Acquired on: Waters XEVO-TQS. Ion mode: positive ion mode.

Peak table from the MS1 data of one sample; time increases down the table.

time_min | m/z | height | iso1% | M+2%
3.32 | 540.942 | 6.2e6 | - | -
3.37 | 711.334 | 6.5e6 | - | -
3.43 | 711.206 | 7.0e6 | - | -
3.43 | 539.790 | 6.4e6 | - | -
3.43 | 430.329 | 6.3e6 | - | -
3.48 | 539.918 | 7.2e6 | - | -
3.48 | 750.378 | 7.0e6 | - | -
3.59 | 754.538 | 7.4e6 | - | -
3.64 | 528.652 | 7.5e6 | - | -
3.64 | 325.921 | 6.0e6 | - | -
3.69 | 798.255 | 7.5e6 | - | -
3.69 | 628.123 | 7.2e6 | - | -
3.74 | 473.986 | 7.1e6 | - | -
3.80 | 606.168 | 6.4e6 | - | -
3.85 | 583.893 | 6.9e6 | - | -
3.90 | 496.134 | 7.3e6 | - | -
3.90 | 164.786 | 6.2e6 | - | -
3.95 | 446.525 | 6.4e6 | - | -
4.01 | 388.592 | 6.9e6 | - | -
4.06 | 539.982 | 7.1e6 | - | -
4.06 | 584.021 | 6.6e6 | - | -
4.11 | 528.332 | 6.4e6 | - | -
4.17 | 346.086 | 7.4e6 | - | -
4.17 | 584.917 | 6.2e6 | - | -
4.32 | 496.390 | 7.4e6 | - | -
4.32 | 606.104 | 7.1e6 | - | -
4.38 | 731.240 | 7.0e6 | - | -
4.38 | 797.871 | 6.7e6 | - | -
4.43 | 387.824 | 7.1e6 | - | -
4.43 | 358.633 | 7.0e6 | - | -
4.48 | 730.664 | 6.8e6 | - | -
4.59 | 730.728 | 7.5e6 | - | -
4.85 | 564.178 | 7.5e6 | - | -
4.85 | 346.278 | 7.2e6 | - | -
4.96 | 358.057 | 7.3e6 | - | -
5.01 | 628.635 | 7.4e6 | - | -
5.06 | 583.829 | 7.2e6 | - | -
5.06 | 562.065 | 7.2e6 | - | -
5.17 | 516.234 | 7.2e6 | - | -
5.22 | 515.978 | 7.1e6 | - | -
5.27 | 516.042 | 6.7e6 | - | -
5.33 | 752.426 | 6.5e6 | - | -
5.43 | 628.379 | 6.2e6 | - | -
5.54 | 516.554 | 5.5e6 | - | -
5.59 | 628.571 | 7.0e6 | - | -
5.64 | 164.593 | 7.2e6 | - | -
5.64 | 325.921 | 5.5e6 | - | -
5.69 | 123.555 | 7.4e6 | - | -
5.69 | 326.626 | 6.1e6 | - | -
5.75 | 584.853 | 6.5e6 | - | -
5.80 | 599.191 | 5.5e6 | - | -
5.85 | 181.175 | 6.4e6 | - | -
5.85 | 181.239 | 5.9e6 | - | -
5.96 | 305.692 | 7.3e6 | - | -
5.96 | 555.024 | 6.7e6 | - | -
5.96 | 180.919 | 6.6e6 | - | -
6.06 | 798.447 | 6.4e6 | - | -
6.17 | 180.983 | 6.9e6 | - | -
6.17 | 666.720 | 6.2e6 | - | -
6.22 | 584.021 | 7.1e6 | - | -
6.22 | 584.789 | 6.7e6 | - | -
6.22 | 539.854 | 6.5e6 | - | -
6.22 | 798.575 | 6.4e6 | - | -
6.22 | 583.829 | 5.3e6 | - | -
6.27 | 474.242 | 7.3e6 | - | -
6.27 | 326.241 | 6.7e6 | - | -
6.27 | 608.152 | 6.2e6 | - | -
6.27 | 562.129 | 5.9e6 | - | -
6.38 | 516.362 | 6.5e6 | - | -
6.38 | 518.090 | 5.8e6 | - | -
6.43 | 562.578 | 6.8e6 | - | -
6.43 | 578.964 | 5.2e6 | - | -
6.59 | 496.390 | 6.0e6 | - | -
6.64 | 606.488 | 7.0e6 | - | -
6.70 | 562.065 | 5.9e6 | - | -
6.75 | 518.154 | 7.1e6 | - | -
6.75 | 401.715 | 6.5e6 | - | -
6.75 | 563.986 | 6.1e6 | - | -
6.75 | 579.220 | 6.1e6 | - | -
6.80 | 799.023 | 6.1e6 | - | -
6.96 | 606.296 | 6.9e6 | - | -
6.96 | 711.270 | 6.4e6 | - | -
6.96 | 561.873 | 5.7e6 | - | -
7.01 | 606.424 | 5.9e6 | - | -
7.01 | 490.629 | 5.5e6 | - | -
7.07 | 387.952 | 6.8e6 | - | -
7.07 | 608.152 | 6.5e6 | - | -
7.07 | 628.443 | 6.4e6 | - | -
7.07 | 516.106 | 5.9e6 | - | -
7.12 | 540.686 | 7.1e6 | - | -
7.12 | 608.088 | 6.0e6 | - | -
7.12 | 578.836 | 5.5e6 | - | -
7.17 | 518.602 | 6.3e6 | - | -
7.17 | 430.137 | 5.6e6 | - | -
7.22 | 496.070 | 7.1e6 | - | -
7.22 | 518.474 | 7.0e6 | - | -
7.22 | 388.144 | 6.1e6 | - | -
7.22 | 623.002 | 5.9e6 | - | -
7.22 | 388.464 | 5.9e6 | - | -
7.28 | 518.538 | 7.0e6 | - | -
7.28 | 474.370 | 6.8e6 | - | -
7.28 | 452.286 | 5.1e6 | - | -
7.33 | 515.914 | 5.8e6 | - | -
7.38 | 709.541 | 6.2e6 | - | -
7.43 | 540.046 | 6.5e6 | - | -
7.43 | 535.245 | 5.3e6 | - | -
7.49 | 606.296 | 7.1e6 | - | -
7.49 | 577.620 | 6.2e6 | - | -
7.49 | 606.424 | 6.2e6 | - | -
7.49 | 606.232 | 6.0e6 | - | -
7.49 | 584.021 | 5.4e6 | - | -
7.54 | 606.488 | 7.3e6 | - | -
7.54 | 584.725 | 6.8e6 | - | -
7.54 | 752.362 | 6.7e6 | - | -
7.54 | 239.818 | 6.1e6 | - | -
7.54 | 240.522 | 5.7e6 | - | -
7.54 | 608.408 | 5.2e6 | - | -
7.54 | 474.050 | 5.1e6 | - | -
7.59 | 750.378 | 7.0e6 | - | -
7.59 | 388.208 | 6.7e6 | - | -
7.65 | 474.242 | 6.8e6 | - | -
7.65 | 539.854 | 6.4e6 | - | -
7.70 | 518.026 | 6.6e6 | - | -
7.70 | 584.853 | 6.3e6 | - | -
7.70 | 578.900 | 5.5e6 | - | -
7.75 | 666.976 | 6.5e6 | - | -
7.75 | 563.986 | 5.9e6 | - | -
7.80 | 608.152 | 6.0e6 | - | -
7.91 | 607.896 | 6.9e6 | - | -
7.91 | 358.185 | 6.0e6 | - | -
7.96 | 474.306 | 6.5e6 | - | -
8.01 | 606.104 | 7.3e6 | - | -
8.01 | 798.703 | 6.4e6 | - | -
8.01 | 563.922 | 6.4e6 | - | -
8.01 | 535.181 | 6.3e6 | - | -
8.01 | 842.163 | 5.8e6 | - | -
8.07 | 540.046 | 7.3e6 | - | -
8.07 | 584.085 | 6.9e6 | - | -
8.12 | 474.114 | 6.8e6 | - | -
8.12 | 607.960 | 6.6e6 | - | -
8.17 | 652.190 | 6.4e6 | - | -
8.17 | 388.144 | 5.8e6 | - | -
8.28 | 562.065 | 5.9e6 | - | -
8.33 | 358.121 | 7.3e6 | - | -
8.33 | 534.797 | 6.5e6 | - | -
8.33 | 388.208 | 6.5e6 | - | -
8.33 | 430.137 | 6.4e6 | - | -
8.33 | 623.451 | 5.3e6 | - | -
8.33 | 752.426 | 4.9e6 | - | -
8.38 | 446.589 | 7.4e6 | - | -
8.38 | 608.280 | 6.8e6 | - | -
8.38 | 240.458 | 6.6e6 | - | -
8.38 | 667.296 | 6.3e6 | - | -
8.38 | 519.882 | 5.5e6 | - | -
8.44 | 326.369 | 6.5e6 | - | -
8.49 | 579.156 | 6.3e6 | - | -
8.54 | 579.220 | 7.1e6 | - | -
8.54 | 666.848 | 6.5e6 | - | -
8.54 | 754.730 | 6.5e6 | - | -
8.54 | 666.912 | 6.4e6 | - | -
8.54 | 842.227 | 5.8e6 | - | -
8.59 | 628.443 | 7.5e6 | - | -
8.59 | 608.344 | 7.4e6 | - | -
8.59 | 490.693 | 7.3e6 | - | -
8.59 | 578.772 | 7.2e6 | - | -
8.59 | 608.152 | 7.1e6 | - | -
8.59 | 667.232 | 6.8e6 | - | -
8.59 | 622.938 | 6.8e6 | - | -
8.59 | 608.216 | 6.8e6 | - | -
8.59 | 579.092 | 6.6e6 | - | -
8.59 | 519.946 | 6.0e6 | - | -
8.65 | 623.194 | 7.5e6 | - | -
8.65 | 606.296 | 7.5e6 | - | -
8.65 | 534.733 | 7.5e6 | - | -
8.65 | 534.861 | 7.2e6 | - | -
8.65 | 564.370 | 6.8e6 | - | -
8.65 | 797.743 | 6.8e6 | - | -
8.65 | 665.632 | 6.2e6 | - | -
8.65 | 623.067 | 6.2e6 | - | -
8.65 | 562.001 | 6.1e6 | - | -
8.65 | 357.929 | 5.8e6 | - | -
8.70 | 520.267 | 7.1e6 | - | -
8.70 | 563.858 | 7.0e6 | - | -
8.70 | 667.040 | 7.0e6 | - | -
8.70 | 520.138 | 7.0e6 | - | -
8.70 | 667.104 | 6.5e6 | - | -
8.70 | 623.259 | 6.4e6 | - | -
8.70 | 754.922 | 6.3e6 | - | -
8.70 | 667.360 | 6.2e6 | - | -
8.70 | 696.100 | 5.6e6 | - | -
8.75 | 651.870 | 7.5e6 | - | -
8.75 | 564.178 | 7.0e6 | - | -
8.75 | 401.715 | 6.7e6 | - | -
8.81 | 622.875 | 7.5e6 | - | -
8.81 | 535.053 | 7.2e6 | - | -
8.81 | 563.794 | 6.8e6 | - | -
8.81 | 623.131 | 6.4e6 | - | -
8.81 | 754.795 | 6.3e6 | - | -
8.86 | 608.088 | 6.7e6 | - | -
8.86 | 652.382 | 6.1e6 | - | -
